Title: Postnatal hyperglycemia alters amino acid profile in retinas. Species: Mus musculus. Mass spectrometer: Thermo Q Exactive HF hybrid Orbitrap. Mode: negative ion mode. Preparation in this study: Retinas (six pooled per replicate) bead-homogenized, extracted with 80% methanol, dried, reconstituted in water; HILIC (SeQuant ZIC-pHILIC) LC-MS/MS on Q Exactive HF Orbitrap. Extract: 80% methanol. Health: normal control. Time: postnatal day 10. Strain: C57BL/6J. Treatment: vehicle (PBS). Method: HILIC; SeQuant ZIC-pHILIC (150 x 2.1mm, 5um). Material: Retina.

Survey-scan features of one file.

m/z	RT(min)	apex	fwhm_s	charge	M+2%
166.053	0.05	2.1e6	6	1	-
311.168	0.05	1.9e6	6	-	-
325.184	0.05	1.5e6	6	-	-
339.199	0.05	7.6e5	6	-	-
120.995	0.05	6.7e5	6	-	-
297.153	0.05	6.5e5	6	-	-
146.965	0.05	6.1e5	6	-	-
180.033	0.05	3.1e5	6	-	-
119.946	0.05	2.7e5	6	-	-
237.124	0.05	2.5e5	6	-	-
90.009	0.05	2.2e5	6	-	-
197.962	0.05	1.7e5	6	-	-
112.050	0.13	4.6e6	6	1	24
102.055	0.13	2.7e6	6	1	-
84.008	0.13	1.9e6	8	1	-
88.039	0.13	1.4e6	6	1	-
130.086	0.13	1.4e6	6	1	-
134.046	0.13	9.7e5	8	1	-
116.070	0.13	7.0e5	6	1	-
137.103	0.13	3.8e5	6	-	-
164.070	0.13	2.8e5	6	1	-
179.055	0.13	1.8e5	6	-	-
120.069	0.13	1.7e5	8	-	-
161.044	0.13	1.7e5	6	-	-
73.028	0.15	1.3e6	9	1	-
255.232	0.15	1.1e6	11	1	-
215.009	0.15	8.3e5	15	1	-
87.044	0.15	6.6e5	9	-	-
283.264	0.15	3.9e5	12	1	-
80.964	0.15	3.8e5	9	-	-
146.023	0.15	3.3e5	8	1	-
129.091	0.15	2.8e5	11	1	23
219.175	0.15	2.5e5	13	-	-
199.169	0.15	1.8e5	9	-	-
185.154	0.15	1.8e5	9	-	-
171.019	0.15	1.6e5	8	-	-
93.033	0.18	2.1e5	15	-	-
93.000	0.18	1.7e5	12	-	-
116.927	0.24	2.6e5	13	-	-
162.959	0.28	2.3e5	130	-	-
172.957	0.53	2.2e5	130	-	-
228.931	0.53	1.9e5	129	-	-
122.035	0.69	2.7e5	19	-	-
188.938	1.37	2.0e5	130	-	-
106.040	2.25	1.2e7	140	1	-
109.039	2.25	1.4e6	123	1	1
132.055	2.25	1.1e6	123	1	-
145.051	2.25	1.1e6	123	-	-
91.029	2.25	8.0e5	123	-	-
131.035	2.25	7.8e5	35	-	-
133.051	2.25	6.6e5	123	-	-
92.024	2.25	6.3e5	123	1	-
120.055	2.25	4.9e5	99	-	-
148.050	2.25	4.8e5	89	-	-
150.066	2.25	4.1e5	123	1	-
157.051	2.25	4.1e5	35	1	-
130.040	2.25	3.9e5	33	1	-
123.055	2.25	3.3e5	125	-	-
105.045	2.25	3.1e5	122	-	-
118.040	2.25	3.0e5	33	-	-
175.061	2.25	2.8e5	21	1	-
162.066	2.25	2.3e5	36	1	18
108.019	2.25	2.2e5	35	-	-
172.062	2.25	2.1e5	35	-	-
173.082	2.25	2.0e5	123	-	-
90.009	2.25	1.9e5	21	-	-
107.024	2.25	1.5e5	36	-	-
834.531	2.36	2.8e5	15	1	11
885.551	2.36	2.5e5	17	1	16
107.035	2.38	4.2e6	139	-	-
82.040	2.38	5.8e5	140	1	-
110.035	2.38	4.7e5	139	-	-
138.066	2.38	2.6e5	140	-	-
81.045	2.38	2.3e5	140	-	-
111.055	2.38	2.1e5	140	-	-
165.040	2.46	3.4e5	14	-	-
239.059	2.46	3.3e5	22	1	10
790.541	2.46	2.8e5	23	1	-
313.078	2.49	1.6e5	18	-	-
311.168	2.52	4.2e6	15	1	4
325.184	2.52	1.8e6	15	1	4
339.199	2.52	6.7e5	16	1	4
265.147	2.55	3.3e6	15	1	4
297.153	2.55	2.6e6	15	1	3
283.264	2.55	4.4e5	21	1	-
327.233	2.55	2.7e5	16	1	-
281.248	2.55	1.7e5	19	1	-
255.233	2.63	9.8e5	19	1	-
281.143	2.63	4.8e5	11	1	-
326.306	2.63	3.6e5	17	1	-
374.245	2.63	3.1e5	16	1	-
303.233	2.63	2.9e5	20	1	-
794.556	2.63	2.5e5	28	-	-
820.572	2.63	2.4e5	26	1	-
209.085	2.63	2.4e5	9	1	-
329.047	2.63	1.8e5	14	-	-
449.150	2.63	1.7e5	14	1	-
305.176	2.63	1.6e5	14	1	-
279.127	2.63	1.6e5	13	1	32
227.201	2.65	2.5e5	14	1	-
253.217	2.65	1.6e5	14	1	-
295.228	2.65	1.5e5	12	1	-
293.176	2.68	2.5e6	12	1	1
257.175	2.68	3.2e5	13	1	-
199.170	2.70	7.7e5	13	1	-
299.201	2.70	7.3e5	13	1	2
265.108	2.70	2.3e5	15	1	-
385.166	2.75	2.4e5	16	-	-
185.154	2.75	2.0e5	11	1	-
171.138	2.80	9.8e5	11	1	-
297.137	2.80	1.9e5	12	1	-
157.122	2.87	3.0e6	11	1	-
329.190	2.87	1.6e5	13	1	-
165.040	2.89	5.9e5	10	1	6
227.122	2.89	2.1e5	11	1	-
173.024	2.92	4.3e5	10	1	3
94.996	2.92	1.6e5	9	-	-
143.107	2.99	5.9e5	12	1	-
242.176	3.10	2.4e5	9	1	-
151.039	3.12	4.9e5	10	1	-
129.091	3.14	3.4e5	8	1	-
199.076	3.17	9.4e5	13	1	1
164.977	3.17	3.0e5	9	1	4
171.102	3.19	1.7e5	17	1	-
207.011	3.23	1.6e5	10	-	-
237.124	3.26	1.6e5	99	-	-
254.012	3.26	1.6e5	7	-	-
115.075	3.28	4.9e5	6	-	-
129.054	3.28	3.6e5	7	-	-
236.092	3.28	2.5e5	4	-	-
202.108	3.28	2.1e5	8	-	-
174.058	3.28	2.1e5	6	-	-
219.989	3.28	2.0e5	7	-	-
165.055	3.28	1.6e5	6	-	-
112.984	3.30	5.1e8	16	1	-
68.994	3.30	3.1e7	16	1	-
226.978	3.30	6.7e6	13	1	-
112.655	3.30	1.7e5	12	-	-
113.315	3.30	1.5e5	15	-	-
106.040	3.33	1.9e7	6	-	-
107.035	3.33	6.8e6	5	1	-
174.985	3.33	6.6e6	17	1	-
112.962	3.33	5.1e6	6	1	-
145.051	3.33	1.8e6	10	-	-
132.056	3.33	1.7e6	6	-	-
163.061	3.33	1.1e6	9	-	-
122.035	3.33	6.7e5	10	-	-
92.024	3.33	6.7e5	6	-	-
148.050	3.33	6.4e5	10	-	-
91.029	3.33	5.8e5	6	-	-
147.066	3.33	4.8e5	10	-	-
177.077	3.33	4.5e5	10	-	-
124.050	3.33	4.1e5	10	-	-
110.035	3.33	3.9e5	9	-	-
108.019	3.33	3.9e5	10	-	-
68.984	3.36	4.0e5	16	-	-
112.941	3.36	3.7e5	12	-	-
69.005	3.39	4.2e5	13	-	-
188.938	3.39	2.2e5	133	-	-
213.963	3.39	1.8e5	11	-	-
113.006	3.41	4.2e6	7	-	-
112.962	3.43	4.0e6	5	-	-
68.984	3.43	3.2e5	8	-	-
137.023	3.45	2.8e5	16	-	-
106.040	3.48	1.2e7	6	1	-
107.035	3.48	4.5e6	6	-	-
132.055	3.48	8.3e5	6	-	-
131.035	3.48	6.6e5	6	-	-
163.061	3.48	5.5e5	11	-	-
186.077	3.48	4.0e5	6	-	-
121.051	3.48	3.9e5	6	-	-
157.051	3.48	3.7e5	6	-	-
136.050	3.48	3.2e5	7	-	-
150.066	3.48	2.9e5	6	-	-
171.067	3.48	2.6e5	6	-	-
82.040	3.48	2.5e5	6	-	-
113.027	3.48	2.5e5	17	-	-
159.067	3.48	2.4e5	6	-	-
112.997	3.48	2.3e5	18	-	-
130.040	3.48	2.2e5	6	-	-
118.040	3.48	2.1e5	7	-	-
175.061	3.48	2.0e5	6	-	-
177.077	3.48	2.0e5	6	-	-
134.035	3.48	1.9e5	6	-	-
189.077	3.48	1.9e5	6	-	-
213.089	3.48	1.9e5	6	-	-
149.046	3.48	1.9e5	8	-	-
198.078	3.48	1.8e5	6	-	-
216.088	3.48	1.7e5	6	-	-
190.072	3.48	1.7e5	6	-	-
173.082	3.48	1.6e5	6	-	-
113.050	3.50	1.9e5	8	-	-
112.972	3.50	1.9e5	8	-	-
228.931	3.50	1.6e5	127	-	-
162.959	3.52	1.8e5	134	-	-
150.001	3.57	7.4e5	12	1	5
121.028	3.59	3.8e5	15	1	-
149.000	3.59	1.6e5	13	-	-
100.984	3.65	4.9e5	491	-	-
113.007	3.65	2.5e5	7	-	-
